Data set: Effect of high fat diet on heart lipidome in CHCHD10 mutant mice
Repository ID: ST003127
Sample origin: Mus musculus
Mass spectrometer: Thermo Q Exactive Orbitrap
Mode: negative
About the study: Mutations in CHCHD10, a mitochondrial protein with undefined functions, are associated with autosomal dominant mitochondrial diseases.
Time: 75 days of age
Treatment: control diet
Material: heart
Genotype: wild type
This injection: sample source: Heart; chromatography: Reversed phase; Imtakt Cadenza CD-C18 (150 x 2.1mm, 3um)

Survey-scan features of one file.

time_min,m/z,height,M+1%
19.92,994.598,7.9e4,-
19.92,784.504,7.6e4,-
19.92,854.534,7.3e4,-
19.92,887.559,7.3e4,-
19.92,913.609,5.7e4,-
19.94,695.504,5.5e5,52
19.94,1261.766,4.5e5,78
19.94,628.553,2.8e5,40
19.94,914.623,1.6e5,-
19.94,847.696,1.4e5,53
19.94,858.532,1.3e5,-
19.94,722.551,1.3e5,-
19.94,1331.820,1.3e5,55
19.94,890.631,1.2e5,61
19.94,920.640,8.6e4,63
19.94,877.533,8.2e4,-
19.94,615.521,6.8e4,-
19.94,1284.753,6.5e4,104
19.94,934.620,5.5e4,-
19.96,645.542,1.9e5,40
19.96,859.530,1.2e5,-
19.96,870.565,1.1e5,49
19.96,618.525,6.4e4,-
20.00,825.606,3.4e5,64
20.00,842.533,2.3e5,-
20.00,1564.164,7.5e4,129
20.00,874.557,6.7e4,-
20.02,861.540,4.9e5,35
20.02,912.536,2.7e5,48
20.02,1554.127,1.6e5,79
20.02,929.528,9.8e4,-
20.02,906.518,8.2e4,-
20.02,1571.123,7.1e4,76
20.02,1561.205,6.5e4,-
20.02,980.527,6.1e4,-
20.04,639.532,5.3e5,48
20.04,729.564,5.1e5,26
20.04,918.660,4.2e5,52
20.04,839.559,2.8e5,43
20.04,1135.720,2.6e5,64
20.04,612.514,1.4e5,-
20.04,1496.106,8.1e4,96
20.04,686.575,7.5e4,-
20.04,855.551,6.0e4,-
20.04,1034.739,5.9e4,-
20.04,777.639,5.8e4,-
20.06,786.527,3.3e5,45
20.06,772.578,3.1e5,27
20.06,1522.121,2.4e5,95
20.06,715.577,9.7e4,-
20.06,1248.312,6.4e4,-
20.06,854.519,5.9e4,-
20.06,602.520,5.6e4,-
20.08,782.570,9.4e4,52
20.08,1544.104,7.1e4,118
20.09,820.586,6.2e5,50
20.09,931.639,8.8e4,54
20.09,1464.102,8.0e4,88
20.11,829.534,5.3e5,39
20.11,880.531,3.1e5,53
20.11,1490.117,2.7e5,103
20.11,828.519,1.6e5,-
20.11,802.517,1.4e5,-
20.11,874.511,1.3e5,42
20.11,803.522,1.2e5,56
20.11,869.648,1.0e5,-
20.11,1512.102,9.9e4,77
20.11,1540.128,8.4e4,57
20.11,1532.163,8.2e4,85
20.11,931.491,6.6e4,-
20.13,807.549,2.8e5,55
20.13,908.639,2.4e5,74
20.13,862.561,1.5e5,-
20.13,790.574,1.1e5,47
20.13,897.519,8.7e4,43
20.13,1178.783,8.0e4,69
20.13,948.520,7.0e4,74
20.13,1498.116,6.5e4,107
20.15,976.696,3.6e5,49
20.15,892.644,2.9e5,56
20.15,688.529,1.1e5,-
20.15,1008.723,7.9e4,62
20.15,993.683,6.3e4,63
20.17,760.566,2.1e5,43
20.17,1183.719,1.9e5,56
20.17,820.548,1.6e5,52
20.17,249.978,1.4e5,-
20.17,788.549,1.3e5,-
20.17,473.283,1.1e5,-
20.17,675.538,7.9e4,-
20.17,943.672,7.6e4,75
20.19,714.546,2.3e5,44
20.19,873.639,7.0e4,-
20.21,820.613,2.4e5,52
20.21,914.611,1.9e5,59
20.21,863.614,1.2e5,62
20.21,1295.715,8.6e4,-
20.21,855.549,8.2e4,-
20.21,836.592,7.8e4,78
20.21,901.633,7.5e4,-
